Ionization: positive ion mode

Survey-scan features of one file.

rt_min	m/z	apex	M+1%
2.47	118.123	8.0e3	-
2.47	231.907	5.4e3	-
2.48	470.722	8.0e3	47
2.48	548.618	4.9e3	-
2.48	301.118	9.5e3	16
2.48	220.026	4.9e3	-
2.48	560.601	2.7e3	88
2.49	220.023	5.1e3	-
2.49	230.889	3.3e3	-
2.49	384.774	1.6e4	44
2.50	174.021	5.5e3	-
2.50	274.965	4.7e3	-
2.50	505.266	4.2e3	22
2.50	145.002	3.7e3	-
2.50	242.002	3.1e3	-
2.50	257.184	2.9e3	-
2.51	222.150	4.9e3	-
2.51	146.029	2.6e3	-
2.51	188.070	7.0e3	-
2.51	247.144	4.6e3	-
2.51	344.182	2.9e3	-
2.51	210.056	2.6e3	-
2.52	188.919	1.1e4	-
2.52	285.100	9.8e3	-
2.52	88.023	8.6e3	-
2.52	120.081	7.0e3	-
2.52	368.847	6.4e3	-
2.52	280.096	6.0e3	-
2.52	100.112	5.4e3	-
2.52	77.039	5.2e3	-
2.52	317.054	3.5e3	-
2.52	361.869	3.3e3	-
2.52	250.942	3.0e3	-
2.52	585.373	1.5e4	25
2.52	176.554	3.8e3	-
2.52	129.979	3.6e3	-
2.52	126.103	3.2e3	-
2.52	169.976	2.5e3	-
2.53	293.193	4.3e3	-
2.53	186.036	3.6e3	-
2.53	510.585	1.1e4	94
2.53	236.073	4.2e3	-
2.54	295.127	6.0e3	-
2.54	279.092	6.2e3	-
2.54	195.961	3.1e3	-
2.54	628.327	2.9e3	69
2.55	130.158	1.5e4	9
2.55	218.151	7.3e3	-
2.56	327.201	1.6e4	16
2.56	344.227	1.2e4	-
2.56	365.156	3.3e3	-
2.56	622.921	4.2e3	-
2.56	519.437	3.5e3	-
2.56	623.123	3.5e3	-
2.56	519.271	3.5e3	60
2.56	241.995	3.3e3	-
2.56	623.320	3.0e3	-
2.57	585.298	8.1e3	-
2.57	585.046	7.1e3	70
2.57	147.091	5.6e3	-
2.57	779.724	3.8e3	132
2.57	216.951	2.9e3	-
2.57	653.325	4.6e3	-
2.57	346.138	2.8e3	30
2.58	271.916	3.8e3	-
2.58	168.024	2.9e3	-
2.58	302.926	2.6e3	-
2.58	450.761	1.3e4	49
2.58	358.197	3.2e3	-
2.59	472.289	4.1e3	48
2.59	628.821	3.8e3	-
2.59	629.692	4.0e3	-
2.59	559.395	3.9e3	55
2.59	628.949	3.2e3	-
2.59	629.821	2.6e3	-
2.60	718.929	2.0e4	-
2.60	719.071	1.7e4	-
2.60	629.318	1.5e4	-
2.60	629.187	1.4e4	-
2.60	838.581	1.3e4	78
2.60	718.785	1.2e4	-
2.60	629.063	9.8e3	70
2.60	838.418	9.6e3	136
2.60	719.358	9.6e3	-
2.60	629.443	9.4e3	-
2.60	719.508	6.0e3	-
2.60	246.170	4.9e3	-
2.60	559.504	3.7e3	-
2.60	559.279	3.7e3	108
2.60	719.215	1.5e4	-
2.60	629.196	1.3e4	-
2.60	838.247	4.7e3	73
2.60	718.643	4.5e3	53
2.60	932.064	3.4e3	-
2.60	950.687	2.5e3	-
2.61	578.303	1.9e4	-
2.61	621.448	1.9e4	-
2.61	621.318	1.8e4	-
2.61	578.430	1.7e4	-
2.61	993.503	1.5e4	12
2.61	709.651	1.5e4	42
2.61	710.505	1.5e4	-
2.61	924.679	1.4e4	10
2.61	661.205	1.4e4	-
2.61	578.177	1.4e4	51
2.61	621.571	1.3e4	-
2.61	578.557	1.2e4	-
2.61	827.749	1.2e4	83
2.61	924.880	1.1e4	-
2.61	660.488	1.1e4	30
2.61	834.413	9.7e3	-
2.61	679.211	9.5e3	-
2.61	678.926	9.4e3	-
2.61	924.473	9.4e3	24
2.61	792.076	8.5e3	-
2.61	925.079	8.4e3	-
2.61	679.355	7.7e3	-
2.61	578.054	7.0e3	-
2.61	777.056	6.6e3	-
2.61	791.910	6.4e3	127
2.61	834.241	5.9e3	132
2.61	792.409	5.8e3	-
2.61	776.891	5.3e3	107
2.61	621.818	5.2e3	-
2.61	621.073	5.2e3	-
2.61	925.277	4.8e3	-
2.61	578.805	4.6e3	-
2.61	932.265	4.5e3	-
2.61	587.062	4.3e3	39
2.61	924.274	4.3e3	-
2.61	679.497	4.2e3	-
2.61	993.104	4.2e3	-
2.61	594.185	3.8e3	53
2.61	594.436	3.6e3	-
2.61	715.640	3.6e3	-
2.61	258.133	3.5e3	-
2.61	932.667	3.5e3	-
2.61	777.391	3.4e3	-
2.61	594.563	3.2e3	-
2.61	950.489	3.1e3	-
2.61	678.779	3.0e3	-
2.61	694.930	2.9e3	-
2.61	831.917	2.9e3	-
2.61	679.641	2.9e3	-
2.61	782.238	2.8e3	74
2.61	695.213	2.5e3	-
2.61	993.703	1.4e4	-
2.61	621.195	1.3e4	73
2.61	993.904	1.1e4	-
2.61	671.061	1.1e4	-
2.61	670.923	1.1e4	-
2.61	679.067	1.0e4	-
2.61	993.304	1.0e4	38
2.61	770.398	1.0e4	70
2.61	827.758	1.0e4	-
2.61	782.573	9.3e3	-
2.61	661.342	8.1e3	-
2.61	782.405	7.9e3	94
2.61	671.210	6.6e3	-
2.61	994.105	6.6e3	-
2.61	834.747	6.5e3	-
2.61	642.624	6.1e3	-
2.61	782.908	5.9e3	-
2.61	749.224	5.5e3	96
2.61	587.312	4.9e3	-
2.61	587.184	4.8e3	-
2.61	642.335	4.8e3	-
2.61	715.497	4.6e3	-
2.61	938.884	4.4e3	-
2.61	671.347	4.2e3	-
2.61	642.767	4.2e3	-
2.61	715.212	4.1e3	-
2.61	749.722	3.8e3	-
2.61	950.286	3.7e3	-
2.61	932.462	3.7e3	-
2.61	587.434	3.7e3	-
2.61	562.297	3.4e3	-
2.61	670.634	3.4e3	-
2.61	939.083	3.4e3	-
2.61	791.744	2.9e3	74
2.61	562.424	2.9e3	-
2.61	671.493	2.9e3	-
2.61	950.090	2.8e3	-
2.61	938.683	2.8e3	-
2.61	834.078	2.6e3	-
2.61	835.086	2.6e3	-
2.61	695.075	2.5e3	-
2.62	670.775	7.6e3	-
2.62	749.390	6.8e3	-
2.62	229.133	6.0e3	20
2.62	642.481	6.0e3	-
2.62	715.354	4.0e3	-
2.62	652.810	2.9e3	61
2.62	562.168	2.8e3	-
2.62	789.069	2.6e3	-
2.62	745.418	1.4e4	33
2.62	373.214	5.8e3	40
2.62	395.196	3.8e3	-
2.62	384.202	3.7e3	-
2.63	392.187	9.1e3	41
